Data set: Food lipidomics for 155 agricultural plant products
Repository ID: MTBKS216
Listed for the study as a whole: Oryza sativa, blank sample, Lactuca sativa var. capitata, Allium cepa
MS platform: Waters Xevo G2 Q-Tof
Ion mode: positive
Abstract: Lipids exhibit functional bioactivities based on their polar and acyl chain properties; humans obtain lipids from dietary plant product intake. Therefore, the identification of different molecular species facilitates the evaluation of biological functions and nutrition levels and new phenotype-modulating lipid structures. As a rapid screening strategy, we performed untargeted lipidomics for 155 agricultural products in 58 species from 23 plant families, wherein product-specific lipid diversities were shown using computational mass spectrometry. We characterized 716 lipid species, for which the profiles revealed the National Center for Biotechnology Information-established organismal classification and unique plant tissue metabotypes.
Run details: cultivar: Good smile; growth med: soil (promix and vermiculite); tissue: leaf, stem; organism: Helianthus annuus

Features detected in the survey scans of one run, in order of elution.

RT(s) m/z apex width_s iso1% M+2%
104 391.2869 3.9e2 2 - -
104 988.7978 3.1e2 2 - -
105 478.3012 7.8e2 2 - -
105 149.9312 6.5e2 8 - -
105 951.7945 4.6e2 2 - -
105 190.9565 5.8e2 5 - -
105 600.4141 5.0e2 2 - -
105 840.5595 5.4e2 2 - -
105 225.1659 4.2e2 3 - -
106 381.2611 5.3e2 4 - -
106 584.4181 3.3e2 4 - -
106 363.2514 6.2e2 2 - -
106 856.5340 4.1e2 7 - -
106 583.4196 3.6e2 6 - -
107 534.3608 1.4e3 4 - -
107 603.4091 7.2e2 5 50 -
107 301.2218 3.5e2 7 - -
107 547.3589 1.4e3 4 51 -
107 546.3429 1.1e3 5 - -
107 620.4196 1.0e3 3 - -
107 560.3465 5.9e2 5 - -
107 367.2602 4.1e2 4 - -
107 509.2777 3.4e2 3 - -
107 872.5312 3.4e2 6 - -
107 575.3564 3.1e2 5 - -
108 532.3509 1.1e3 5 - -
108 539.3182 1.0e3 4 - -
108 574.3638 1.0e3 5 - -
109 188.9600 7.2e2 9 - -
109 534.3774 5.9e2 5 - -
109 356.2865 5.8e2 5 - -
109 540.3149 5.2e2 4 - -
109 973.5976 3.1e2 3 - -
109 447.3074 4.9e2 4 - -
109 207.1621 3.2e2 4 - -
110 998.7999 8.1e2 3 191 -
110 747.4408 5.6e2 7 - -
110 199.1701 3.5e2 5 - -
111 742.4673 1.4e3 6 38 -
111 747.4119 8.2e2 4 - -
111 1331.7493 5.5e2 3 - -
111 743.4838 4.1e2 6 - -
111 997.0670 3.8e2 5 - -
111 1332.0673 6.1e2 2 - -
111 999.0574 1.2e3 4 - -
111 985.3003 1.0e3 3 98 -
111 561.3795 6.3e2 3 - -
111 368.3164 6.0e2 5 - -
111 852.4196 4.6e2 5 - -
111 170.1273 4.3e2 4 - -
111 1332.3988 4.2e2 4 - -
111 753.4200 3.9e2 2 - -
111 585.4280 3.6e2 6 - -
112 759.4737 1.1e3 4 - -
112 985.0526 9.4e2 4 35 -
112 149.0229 7.2e2 1 - -
112 181.1218 3.6e2 1 - -
112 618.4274 1.1e3 9 - -
112 752.4016 7.3e2 5 - -
112 672.4119 5.8e2 3 - -
112 356.2808 5.8e2 2 - -
112 615.2430 4.9e2 4 - -
112 545.3928 4.3e2 2 - -
112 171.1502 3.7e2 2 - -
112 748.4282 3.2e2 3 - -
112 1000.3087 3.2e2 3 - -
112 300.2922 3.1e2 2 - -
112 745.4049 1.4e3 6 - -
112 763.4176 7.8e2 2 - -
112 856.5486 5.3e2 4 - -
112 984.8112 8.9e2 2 - -
112 561.3663 7.2e2 1 - -
112 337.2647 5.9e2 2 - -
112 263.2364 5.5e2 2 - -
112 362.2271 4.7e2 1 - -
113 600.4101 5.1e2 2 - -
113 285.2384 4.5e2 5 - -
113 614.2382 4.2e2 3 - -
113 407.2679 3.2e2 3 - -
113 411.3432 7.3e2 4 - -
113 149.0266 3.6e2 3 - -
113 170.1339 3.1e2 3 - -
113 498.3487 4.2e2 1 - -
113 169.1266 3.2e2 3 - -
114 362.2348 8.6e2 2 - -
114 615.4009 6.9e2 4 57 -
114 856.5376 3.6e2 5 - -
114 989.5708 3.1e2 2 - -
114 523.3476 3.9e2 3 - -
114 1018.5967 7.8e2 4 77 -
114 774.4919 5.6e2 3 - -
114 118.0857 3.7e2 11 - -
114 363.2989 4.4e2 2 - -
114 337.2779 4.3e2 4 - -
114 746.4011 4.1e2 3 - -
114 543.3684 4.1e2 4 - -
115 602.4393 8.7e2 2 - -
115 481.3585 3.4e2 2 - -
115 335.2602 6.7e2 1 - -
115 1002.5901 5.3e2 6 - -
116 618.4290 9.8e2 3 - -
116 144.9826 5.0e2 5 - -
116 149.9355 4.0e2 5 - -
116 319.2849 3.5e2 4 - -
117 336.3318 9.8e2 4 - -
117 147.9271 6.0e2 4 - -
117 301.2171 3.7e2 7 - -
117 997.3043 6.1e2 4 - -
117 690.5165 3.9e2 3 - -
118 1326.7491 9.4e2 4 - -
118 267.2091 7.2e2 5 - -
118 597.3862 5.0e2 5 - -
118 1327.3928 4.5e2 4 - -
118 906.5140 3.8e2 3 - -
119 994.8063 1.3e3 4 - -
119 261.2219 8.4e2 7 - -
119 1327.4169 4.9e2 5 - -
119 1323.7617 4.6e2 4 - -
119 170.1278 4.2e2 4 - -
119 107.0701 4.1e2 5 - -
119 997.0718 4.1e2 4 - -
119 1327.0732 1.1e3 3 - -
119 275.2557 7.3e2 3 - -
119 297.2103 7.1e2 4 - -
119 298.2130 3.5e2 2 - -
120 370.2950 4.7e2 4 - -
120 285.2209 4.2e2 5 - -
120 392.2814 4.0e2 5 - -
120 129.1030 3.3e2 2 - -
120 227.1269 7.4e2 5 - -
120 437.3227 7.3e2 2 - -
120 149.0252 5.2e2 9 - -
120 118.0884 4.1e2 4 - -
120 991.0551 7.8e2 2 - -
120 740.4700 3.8e2 1 - -
120 243.2109 3.3e2 6 - -
120 712.4841 3.1e2 8 - -
121 702.4632 1.1e3 3 37 -
121 600.4203 7.3e2 2 - -
121 602.4151 6.0e2 5 - -
121 300.2824 4.8e2 2 - -
121 702.4780 7.0e2 2 - -
121 149.0209 5.4e2 2 - -
121 385.3013 4.1e2 2 - -
121 801.4869 3.3e2 2 - -
121 995.5419 1.2e3 1 - -
121 621.4389 5.8e2 3 - -
121 170.1295 5.0e2 4 - -
121 617.4051 4.7e2 3 - -
122 255.2087 3.3e2 3 - -
122 522.3527 7.1e2 7 - -
122 691.4015 6.1e2 2 68 -
122 242.2120 4.2e2 5 - -
122 617.4234 3.2e2 6 - -
122 687.4390 5.3e2 4 - -
122 146.9831 4.8e2 1 - -
122 144.9838 4.5e2 7 - -
123 461.3239 1.3e3 4 - -
123 496.3458 5.6e2 4 - -
123 391.2845 3.9e2 8 - -
124 893.4865 9.7e2 4 49 -
124 766.4189 6.9e2 4 - -
124 585.4278 3.4e2 5 - -
124 793.4641 3.4e2 7 - -
124 766.4064 5.5e2 4 - -
124 718.4596 4.6e2 6 - -
124 497.3496 3.8e2 4 - -
124 611.1986 3.8e2 3 - -
124 714.4706 3.7e2 3 - -
124 269.2032 3.2e2 5 - -
125 812.4962 7.5e2 5 - -
125 300.2945 4.1e2 5 - -
125 301.2884 3.5e2 6 - -
126 331.2827 1.0e3 2 - -
126 812.5102 7.2e2 5 - -
126 170.1329 4.4e2 4 - -
126 700.4401 3.8e2 5 - -
126 255.2310 3.5e2 3 - -
126 334.3050 3.3e2 1 - -
126 712.4458 1.3e3 6 - -
126 1127.9452 1.2e3 3 - -
126 600.4091 9.0e2 14 - -
126 428.3797 7.7e2 5 - -
126 259.2110 7.4e2 4 - -
126 175.1504 4.2e2 2 - -
126 242.2524 3.2e2 4 - -
126 190.9579 8.8e2 8 - -
126 392.3111 7.0e2 3 - -
126 193.1581 5.2e2 2 - -
126 843.4774 3.9e2 1 - -
126 646.4258 3.8e2 3 - -
126 415.3867 3.6e2 3 - -
126 211.1710 3.6e2 3 - -
126 242.2476 3.5e2 2 - -
126 142.1624 3.4e2 3 - -
126 241.1956 3.2e2 6 - -
127 840.5549 1.3e3 2 - -
127 354.3316 1.2e3 7 25 -
127 712.4591 1.0e3 8 - -
127 600.4203 7.0e2 4 - -
